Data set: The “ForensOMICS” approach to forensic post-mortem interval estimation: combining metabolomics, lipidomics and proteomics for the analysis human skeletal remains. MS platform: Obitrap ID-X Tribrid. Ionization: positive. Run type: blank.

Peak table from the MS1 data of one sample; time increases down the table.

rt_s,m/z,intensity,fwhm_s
815,760.541,4.1e5,6
815,1009.743,4.1e5,1
815,923.637,4.1e5,2
815,539.384,3.8e5,2
815,796.738,3.8e5,1
815,922.666,3.6e5,1
815,921.690,3.4e5,5
815,838.785,3.4e5,1
815,810.755,3.3e5,1
815,1126.828,3.3e5,1
815,1053.769,3.2e5,2
815,887.609,3.2e5,2
815,717.519,3.1e5,2
815,660.516,3.1e5,1
815,596.510,3.1e5,1
815,487.361,3.1e5,1
815,665.463,3.0e5,2
815,444.333,3.0e5,1
815,1141.821,3.0e5,2
815,568.479,2.9e5,1
815,378.331,2.8e5,1
815,777.577,2.8e5,4
815,729.592,2.7e5,2
815,480.390,2.6e5,1
815,470.396,2.2e5,2
815,621.440,2.2e5,4
815,790.551,2.1e5,2
815,423.388,2.1e5,5
815,1170.855,2.1e5,2
815,749.540,2.0e5,4
815,761.581,2.0e5,1
815,440.386,2.0e5,4
815,906.698,2.0e5,2
815,862.672,1.9e5,2
815,1214.882,1.9e5,3
815,960.826,1.8e5,4
815,753.472,1.8e5,2
815,805.608,1.7e5,1
815,525.043,1.9e5,2
816,622.440,4.0e5,4
816,651.456,3.9e5,3
817,519.712,2.7e5,1
817,866.599,2.5e5,2
817,469.863,2.0e5,2
817,554.426,5.4e5,1
817,510.436,5.3e5,1
817,902.626,5.2e5,1
817,549.062,5.2e5,1
817,539.049,4.9e5,4
817,421.353,4.9e5,3
817,585.440,4.9e5,1
817,637.114,4.9e5,1
817,488.359,4.8e5,1
817,616.490,4.6e5,1
817,629.503,4.6e5,4
817,924.640,4.5e5,1
817,888.110,4.5e5,2
817,1228.870,4.5e5,2
817,629.467,4.4e5,2
817,773.537,4.4e5,1
817,528.437,4.4e5,1
817,864.624,4.3e5,1
817,804.604,4.3e5,1
817,796.738,4.2e5,1
817,536.404,4.0e5,1
817,613.095,4.0e5,1
817,394.317,4.0e5,1
817,612.427,3.9e5,1
817,835.618,3.9e5,1
817,534.388,3.8e5,4
817,498.401,3.8e5,1
817,746.525,3.7e5,1
817,745.587,3.7e5,1
817,945.651,3.7e5,3
817,815.077,3.7e5,2
817,598.452,3.7e5,2
817,612.504,3.6e5,1
817,510.033,3.6e5,1
817,686.505,3.5e5,1
817,844.586,3.5e5,2
817,407.337,3.4e5,2
817,564.359,3.4e5,2
817,484.412,3.2e5,1
817,727.526,3.2e5,1
817,700.627,3.2e5,1
817,531.387,3.1e5,1
817,436.400,3.1e5,2
817,480.426,3.1e5,3
817,391.306,3.1e5,1
817,908.650,3.0e5,1
817,364.306,3.0e5,2
817,810.754,3.0e5,1
817,833.639,3.0e5,1
817,680.806,3.0e5,2
817,1038.778,2.9e5,1
817,701.560,2.9e5,1
817,804.567,2.8e5,3
817,656.530,2.8e5,2
817,586.451,2.6e5,1
817,674.502,2.6e5,1
